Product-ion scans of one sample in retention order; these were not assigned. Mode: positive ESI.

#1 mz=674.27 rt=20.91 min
(656.924,11)
(656.072,78)
(655.281,57)
(641.840,20)
(639.191,28)
(638.193,56)
(637.325,14)
(630.329,20)
(628.955,100)
(628.363,5)
(627.364,10)
(619.821,15)
(615.500,16)
(614.288,6)
(610.950,13)
(592.925,17)
(592.238,6)
(581.660,6)
(546.180,9)
(536.016,9)
(518.450,6)
(517.741,14)
(501.318,6)
(481.562,9)
(480.479,7)
(464.400,11)
(445.988,5)
(443.224,13)
(428.218,8)
(388.282,5)
(377.939,39)
(377.414,15)
(367.241,7)
(363.979,8)
(336.114,7)
(250.150,5)

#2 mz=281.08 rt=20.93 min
(266.117,4)
(264.218,5)
(263.055,100)
(262.231,16)
(253.101,13)
(252.105,2)
(245.150,16)
(239.251,13)
(238.114,2)
(237.115,7)
(236.143,5)
(235.135,18)
(227.256,2)
(226.284,3)
(225.265,9)
(224.081,3)
(223.104,6)
(221.974,6)
(221.061,12)
(220.198,4)
(219.168,6)
(217.186,7)
(216.072,2)
(209.099,2)
(207.863,32)
(203.137,3)
(197.075,5)
(195.167,3)
(192.945,5)
(182.040,2)
(179.202,2)
(167.122,4)
(148.057,2)
(137.951,3)
(115.919,71)
(87.942,9)

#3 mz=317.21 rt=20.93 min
(303.150,2)
(299.970,5)
(299.095,100)
(289.209,5)
(287.208,3)
(285.130,4)
(281.327,10)
(276.240,2)
(275.233,6)
(273.130,4)
(271.149,34)
(261.204,2)
(257.965,2)
(257.096,9)
(255.162,3)
(253.264,5)
(247.162,2)
(245.212,3)
(243.110,2)
(239.152,3)
(233.057,30)
(232.251,10)
(229.106,2)
(225.230,2)
(218.985,2)
(216.185,3)
(215.142,5)
(213.101,1)
(203.091,1)
(199.065,2)
(193.065,2)
(189.129,2)
(187.074,5)
(161.053,3)
(158.118,2)
(123.022,2)

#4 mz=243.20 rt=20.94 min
(230.882,4)
(228.020,6)
(227.140,2)
(226.171,8)
(225.022,100)
(219.061,2)
(215.215,12)
(213.970,2)
(211.009,4)
(207.207,8)
(205.200,2)
(201.965,2)
(201.126,16)
(200.095,4)
(199.137,6)
(198.244,6)
(197.109,14)
(189.161,3)
(188.221,2)
(187.031,2)
(185.202,3)
(183.993,5)
(182.972,9)
(173.162,6)
(172.172,6)
(171.091,2)
(169.955,1)
(165.137,4)
(163.001,7)
(159.151,5)
(147.028,1)
(145.140,1)
(142.157,2)
(140.840,1)
(119.072,1)

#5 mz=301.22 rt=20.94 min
(289.203,5)
(286.357,4)
(284.152,13)
(283.108,100)
(273.193,12)
(271.151,5)
(269.151,9)
(265.089,9)
(260.000,4)
(259.127,12)
(257.156,7)
(256.064,6)
(255.160,27)
(245.226,6)
(241.092,24)
(236.869,5)
(229.097,5)
(228.146,4)
(227.250,12)
(223.159,3)
(218.904,4)
(216.995,4)
(214.947,5)
(203.077,5)
(202.219,4)
(201.087,6)
(199.073,6)
(195.006,5)
(191.232,5)
(188.986,4)
(187.062,4)
(185.188,4)
(173.180,4)
(160.845,4)
(156.966,5)
(133.151,5)

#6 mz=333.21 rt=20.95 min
(316.211,4)
(315.151,100)
(305.164,1)
(303.139,3)
(301.104,2)
(298.259,2)
(297.181,8)
(290.965,4)
(289.337,1)
(288.113,2)
(287.162,13)
(285.298,2)
(279.073,4)
(274.920,2)
(273.085,6)
(271.229,3)
(269.213,3)
(263.095,2)
(261.789,1)
(259.145,5)
(245.192,1)
(233.058,1)
(225.220,2)
(223.027,3)
(216.973,3)
(212.139,2)
(209.096,2)
(206.152,2)
(205.186,4)
(201.075,1)
(192.866,1)
(191.149,4)
(175.078,2)
(173.025,1)
(163.050,1)

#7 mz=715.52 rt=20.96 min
(698.141,8)
(697.267,100)
(677.036,17)
(671.323,18)
(670.008,9)
(662.257,7)
(659.235,6)
(656.977,8)
(653.142,11)
(651.327,13)
(641.515,7)
(634.341,5)
(631.181,7)
(599.750,11)
(596.874,6)
(595.673,5)
(587.543,5)
(583.503,9)
(576.507,12)
(570.035,5)
(552.337,15)
(525.129,11)
(464.343,7)
(460.089,14)
(458.409,7)
(448.419,9)
(421.202,5)
(366.042,15)
(364.249,8)
(362.407,5)
(329.250,8)
(307.285,5)
(288.981,8)
(253.026,5)
(235.980,6)
(233.085,8)

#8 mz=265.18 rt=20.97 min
(250.166,3)
(247.967,5)
(247.093,100)
(237.093,17)
(233.209,2)
(230.125,1)
(229.059,9)
(222.986,7)
(222.174,2)
(220.911,5)
(220.226,5)
(219.172,14)
(216.166,1)
(211.060,4)
(209.185,10)
(206.881,3)
(206.008,1)
(205.129,8)
(195.168,3)
(193.186,3)
(192.145,2)
(191.047,3)
(187.103,2)
(185.025,21)
(177.842,2)
(177.043,3)
(172.969,1)
(167.020,12)
(163.108,2)
(152.014,2)
(148.997,39)
(147.052,1)
(135.053,3)
(107.100,2)
(99.082,3)
(97.047,2)

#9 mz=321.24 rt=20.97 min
(304.158,8)
(303.114,100)
(293.235,5)
(291.134,3)
(289.021,2)
(285.248,13)
(279.292,3)
(277.116,3)
(275.885,1)
(275.150,11)
(267.259,4)
(265.095,4)
(264.069,2)
(263.116,2)
(262.255,2)
(261.037,3)
(259.223,6)
(257.254,4)
(247.162,4)
(244.873,3)
(243.098,3)
(231.173,1)
(229.130,1)
(223.105,3)
(215.220,3)
(205.069,3)
(201.114,1)
(195.072,4)
(193.099,1)
(189.050,1)
(185.106,2)
(163.092,1)
(149.181,2)
(146.977,1)
(124.909,2)
(106.951,2)

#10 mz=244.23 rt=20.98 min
(229.289,2)
(227.171,100)
(226.054,50)
(216.125,3)
(211.952,2)
(208.983,1)
(208.013,3)
(202.980,3)
(202.160,5)
(201.124,3)
(200.146,5)
(198.100,2)
(173.982,1)
(161.063,1)

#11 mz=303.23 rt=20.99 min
(286.075,10)
(285.136,100)
(275.089,7)
(273.337,5)
(271.080,3)
(267.202,11)
(261.082,10)
(260.086,4)
(259.215,5)
(258.268,4)
(257.155,18)
(246.948,2)
(244.102,4)
(243.133,13)
(239.282,4)
(233.090,8)
(231.231,2)
(229.120,6)
(227.167,3)
(225.066,4)
(217.189,6)
(203.169,8)
(189.176,4)
(187.184,3)
(185.120,3)
(175.184,2)
(173.000,3)
(165.162,3)
(163.042,3)
(160.904,2)
(159.085,2)
(149.002,3)
(135.109,3)
(133.120,2)
(116.016,5)
(107.096,4)

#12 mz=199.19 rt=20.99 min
(182.133,11)
(181.075,100)
(171.144,17)
(167.136,5)
(164.126,13)
(163.128,16)
(159.043,6)
(157.985,14)
(157.182,26)
(155.110,5)
(153.185,20)
(143.031,20)
(142.180,4)
(140.113,12)
(139.100,8)
(136.095,7)
(129.013,7)
(128.096,8)
(125.956,5)
(122.006,15)
(121.082,6)
(112.028,4)
(110.948,14)
(109.950,9)
(108.006,17)
(107.001,4)
(97.032,9)
(95.946,7)
(94.943,9)
(93.026,5)
(84.950,5)
(84.069,11)
(81.929,6)
(78.900,7)
(74.053,5)
(68.994,6)

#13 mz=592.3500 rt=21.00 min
(583.247,4)
(575.380,40)
(574.458,30)
(573.949,29)
(556.931,15)
(556.098,6)
(555.235,7)
(551.056,4)
(549.153,14)
(548.237,13)
(547.226,14)
(546.115,9)
(533.236,4)
(531.300,7)
(529.217,7)
(516.940,5)
(504.257,4)
(503.374,8)
(494.769,8)
(493.209,7)
(492.401,100)
(475.150,15)
(474.312,75)
(464.210,14)
(461.238,4)
(440.976,6)
(432.263,5)
(430.242,7)
(428.994,15)
(424.421,9)
(397.366,4)
(392.259,25)
(358.258,5)
(328.904,10)
(327.014,5)
(294.135,4)

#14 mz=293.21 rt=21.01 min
(278.186,5)
(276.697,2)
(276.081,8)
(275.044,100)
(266.199,2)
(265.125,12)
(263.199,4)
(257.218,13)
(251.980,5)
(251.314,7)
(249.126,9)
(248.180,6)
(247.111,12)
(243.233,3)
(237.145,5)
(236.098,2)
(235.274,3)
(234.225,4)
(233.075,9)
(231.157,4)
(229.101,6)
(223.211,3)
(220.085,16)
(219.186,18)
(217.226,2)
(215.030,2)
(212.130,3)
(211.086,2)
(209.175,3)
(195.062,2)
(187.223,3)
(185.097,3)
(171.164,2)
(137.078,2)
(122.917,2)
(109.121,2)

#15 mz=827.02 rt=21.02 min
(809.295,100)
(808.755,55)
(808.189,63)
(795.184,27)
(791.697,51)
(783.534,37)
(781.331,24)
(778.080,40)
(771.791,22)
(769.300,15)
(767.554,52)
(765.186,37)
(763.274,12)
(755.661,14)
(745.388,80)
(736.300,12)
(723.131,91)
(719.365,27)
(704.629,33)
(699.070,21)
(686.914,30)
(648.715,12)
(638.903,16)
(612.885,12)
(608.282,35)
(545.895,45)
(493.276,11)
(476.364,27)
(472.294,18)
(453.290,21)
(442.281,11)
(436.252,18)
(421.995,18)
(415.383,12)
(388.951,17)
(340.323,24)

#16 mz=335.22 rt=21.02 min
(318.362,4)
(317.084,100)
(316.090,2)
(307.176,2)
(303.107,6)
(299.122,18)
(291.188,5)
(288.995,14)
(288.184,1)
(287.065,5)
(281.140,2)
(279.156,1)
(277.133,1)
(275.068,5)
(273.186,3)
(271.311,2)
(269.306,1)
(266.136,1)
(261.072,4)
(260.075,2)
(259.130,3)
(257.211,1)
(242.931,2)
(239.072,2)
(229.100,1)
(207.859,1)
(207.097,2)
(192.767,2)
(172.955,3)
(171.080,2)
(167.173,2)
(151.082,2)
(137.068,2)
(135.015,1)
(123.134,1)
(121.154,2)

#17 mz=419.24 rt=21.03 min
(404.171,3)
(402.327,8)
(401.160,100)
(400.478,9)
(391.350,2)
(387.132,4)
(384.043,2)
(383.170,14)
(379.323,2)
(375.178,10)
(374.208,5)
(373.137,11)
(365.325,7)
(363.380,2)
(360.341,3)
(359.126,3)
(357.387,4)
(355.237,9)
(351.361,2)
(349.364,3)
(341.363,2)
(339.252,2)
(322.367,2)
(319.268,3)
(309.301,2)
(308.324,2)
(301.112,4)
(291.018,5)
(286.726,2)
(285.353,2)
(275.242,2)
(274.205,3)
(273.197,2)
(267.137,2)
(239.170,2)
(157.107,2)

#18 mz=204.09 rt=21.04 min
(187.229,8)
(186.002,100)
(176.008,5)
(167.872,40)
(162.914,3)
(162.014,4)
(161.047,2)
(160.159,1)
(158.056,3)
(148.089,2)
(144.974,2)
(144.072,5)
(138.065,7)
(135.150,2)
(125.905,53)
(110.991,1)
(83.866,3)

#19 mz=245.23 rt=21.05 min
(231.198,3)
(230.185,2)
(228.087,100)
(227.089,86)
(217.203,22)
(216.041,3)
(214.929,2)
(213.129,4)
(212.010,1)
(203.079,21)
(202.076,6)
(201.163,8)
(200.180,3)
(199.176,16)
(195.201,2)
(190.923,2)
(189.066,4)
(187.003,8)
(186.019,3)
(185.080,11)
(183.185,4)
(176.223,3)
(175.056,2)
(173.044,3)
(171.008,8)
(166.864,2)
(162.987,3)
(161.103,2)
(160.005,3)
(159.060,3)
(137.010,2)
(136.171,1)
(122.027,1)
(113.923,1)
(112.868,1)
(85.988,2)

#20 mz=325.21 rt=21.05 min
(310.277,1)
(309.185,2)
(308.105,4)
(307.121,48)
(297.169,4)
(293.069,3)
(290.259,2)
(289.246,10)
(287.037,2)
(283.044,2)
(281.208,2)
(279.167,7)
(277.252,1)
(269.826,2)
(269.139,100)
(268.232,23)
(267.027,1)
(264.870,2)
(263.076,1)
(255.208,1)
(253.062,2)
(251.065,1)
(239.280,1)
(236.954,1)
(225.124,3)
(219.041,2)
(217.122,1)
(214.998,1)
(213.105,2)
(212.231,3)
(199.015,1)
(188.993,1)
(185.091,2)
(175.106,1)
(154.944,1)
(151.003,1)

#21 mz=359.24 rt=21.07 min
(344.322,3)
(342.128,14)
(341.167,100)
(340.137,7)
(331.142,9)
(329.083,10)
(327.230,6)
(323.192,11)
(315.095,8)
(314.210,6)
(312.915,7)
(312.133,3)
(303.047,3)
(300.911,5)
(299.034,10)
(298.216,10)
(297.127,2)
(296.004,2)
(290.255,3)
(286.688,2)
(285.064,3)
(282.117,2)
(280.239,3)
(279.069,5)
(271.205,2)
(263.748,2)
(263.127,2)
(262.167,2)
(251.237,3)
(248.988,5)
(243.003,3)
(234.264,2)
(232.028,5)
(216.842,3)
(177.224,2)
(167.019,2)

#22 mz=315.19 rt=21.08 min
(310.244,4)
(298.188,9)
(297.058,100)
(285.254,2)
(283.138,5)
(279.152,19)
(273.188,10)
(271.867,3)
(271.143,3)
(270.095,3)
(269.223,17)
(268.336,2)
(259.195,7)
(257.089,4)
(255.303,13)
(253.197,5)
(245.168,4)
(241.110,8)
(239.273,2)
(237.078,3)
(233.048,2)
(229.151,3)
(227.088,2)
(225.176,3)
(223.166,3)
(219.103,2)
(215.101,2)
(212.196,4)
(205.159,2)
(200.979,4)
(190.949,2)
(187.068,2)
(181.156,2)
(177.218,3)
(175.118,6)
(161.933,1)

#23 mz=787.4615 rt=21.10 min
(769.828,21)
(769.023,100)
(760.207,6)
(756.831,13)
(751.691,8)
(750.938,80)
(743.381,6)
(741.287,9)
(729.195,14)
(715.168,21)
(707.618,10)
(706.424,13)
(705.334,19)
(660.451,11)
(659.120,36)
(647.883,7)
(641.861,11)
(641.278,5)
(639.393,6)
(598.693,5)
(591.546,7)
(588.385,6)
(576.496,19)
(571.075,21)
(560.133,6)
(555.140,17)
(506.203,8)
(503.097,24)
(474.950,10)
(473.248,10)
(437.006,9)
(429.059,17)
(411.180,12)
(355.330,13)
(321.819,11)
(264.181,16)

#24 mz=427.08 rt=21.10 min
(409.980,9)
(409.051,100)
(408.277,51)
(399.069,6)
(397.287,6)
(395.037,3)
(391.040,11)
(390.067,4)
(384.061,5)
(382.993,8)
(382.253,7)
(381.199,13)
(380.121,6)
(379.134,3)
(367.046,4)
(366.378,3)
(365.190,6)
(363.372,4)
(352.427,4)
(345.235,4)
(339.050,4)
(337.025,4)
(331.079,3)
(327.241,3)
(323.988,3)
(300.278,4)
(287.109,4)
(281.034,4)
(277.224,3)
(273.257,3)
(271.182,3)
(269.122,9)
(263.107,3)
(247.058,4)
(191.161,4)
(129.077,4)

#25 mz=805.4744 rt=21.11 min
(790.679,28)
(787.462,9)
(786.899,100)
(769.421,18)
(768.015,35)
(761.453,11)
(760.542,19)
(758.948,63)
(757.232,36)
(746.534,8)
(744.233,43)
(743.124,21)
(742.094,60)
(740.706,14)
(727.502,29)
(718.201,34)
(677.740,36)
(673.403,22)
(630.952,57)
(621.986,39)
(605.213,11)
(600.279,14)
(582.541,25)
(581.005,20)
(561.083,5)
(477.285,25)
(471.076,19)
(443.545,8)
(429.274,12)
(421.083,4)
(399.127,16)
(393.203,8)
(391.282,10)
(333.250,4)
(316.307,12)

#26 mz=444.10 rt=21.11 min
(425.923,13)
(425.143,40)
(416.251,3)
(415.352,2)
(412.285,4)
(408.788,100)
(407.947,7)
(407.192,12)
(400.207,3)
(399.201,15)
(398.199,3)
(397.330,5)
(395.028,4)
(393.335,2)
(390.177,5)
(385.254,3)
(384.200,2)
(383.152,4)
(381.128,5)
(380.209,3)
(373.198,2)
(365.085,6)
(363.394,3)
(327.166,4)
(326.285,4)
(314.999,4)
(306.119,2)
(301.115,2)
(298.186,3)
(286.147,2)
(281.959,3)
(272.191,2)
(261.134,2)
(223.157,2)
(207.151,3)
(201.139,2)

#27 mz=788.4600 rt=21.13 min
(770.669,52)
(770.147,100)
(760.614,5)
(756.646,30)
(751.916,34)
(746.576,22)
(741.215,6)
(726.481,12)
(716.966,4)
(714.427,18)
(706.148,17)
(700.365,9)
(698.047,5)
(685.278,8)
(684.364,3)
(681.488,26)
(660.552,4)
(652.387,5)
(650.583,1)
(644.203,26)
(621.200,7)
(607.414,6)
(593.141,4)
(579.360,5)
(578.673,14)
(552.167,2)
(544.174,7)
(531.169,13)
(493.288,4)
(424.260,12)
(403.449,9)
(386.295,5)
(379.370,24)
(375.167,1)

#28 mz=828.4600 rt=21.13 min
(811.078,2)
(810.329,100)
(809.540,5)
(797.862,3)
(792.504,27)
(785.429,2)
(784.159,1)
(782.440,3)
(774.865,2)
(770.667,2)
(764.390,2)
(763.280,2)
(753.708,3)
(749.414,1)
(741.632,2)
(741.083,1)
(740.414,2)
(731.236,2)
(724.628,33)
(724.097,4)
(723.478,11)
(721.989,1)
(711.304,2)
(709.970,3)
(610.681,3)
(598.038,1)
(583.862,1)
(573.069,2)
(519.886,2)
(423.165,1)
(409.344,3)
(364.366,2)
(276.123,4)

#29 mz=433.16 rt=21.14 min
(416.284,11)
(415.136,100)
(414.245,20)
(397.034,22)
(389.205,9)
(388.155,6)
(387.257,11)
(386.754,3)
(386.122,2)
(382.953,3)
(375.229,6)
(373.238,6)
(371.327,4)
(370.388,4)
(369.303,9)
(351.211,3)
(349.133,4)
(345.252,2)
(337.151,5)
(327.120,6)
(322.732,3)
(309.266,3)
(306.055,3)
(304.870,4)
(294.978,3)
(290.169,2)
(287.246,8)
(270.274,3)
(269.304,6)
(245.144,2)
(213.221,3)
(211.833,2)
(201.150,3)
(182.181,4)
(176.030,2)
(163.077,4)

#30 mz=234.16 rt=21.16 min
(219.124,3)
(217.115,5)
(215.944,19)
(207.155,1)
(206.134,4)
(198.088,98)
(193.028,1)
(192.100,6)
(190.178,3)
(189.003,2)
(188.096,3)
(181.107,68)
(177.798,1)
(174.949,2)
(174.172,2)
(163.049,100)
(156.185,2)
(142.097,4)
(138.934,3)
(137.058,1)
(135.049,6)
(128.132,7)
(124.842,5)
(122.908,5)
(121.129,7)
(114.026,8)
(110.875,5)
(109.009,4)
(106.924,6)
(99.957,5)
(97.057,6)
(94.956,9)
(92.905,5)
(82.997,6)
(81.016,9)
(70.891,1)

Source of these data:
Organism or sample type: Spheciospongia vesparium
Mass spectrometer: 7T LTQ FT Ultra, Thermo Fisher Scientific
Method: reverse phase LC, positive ESI, FT-ICR
Material: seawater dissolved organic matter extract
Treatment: inhalant reef water
Setting: near-shore hard bottom reef
Study: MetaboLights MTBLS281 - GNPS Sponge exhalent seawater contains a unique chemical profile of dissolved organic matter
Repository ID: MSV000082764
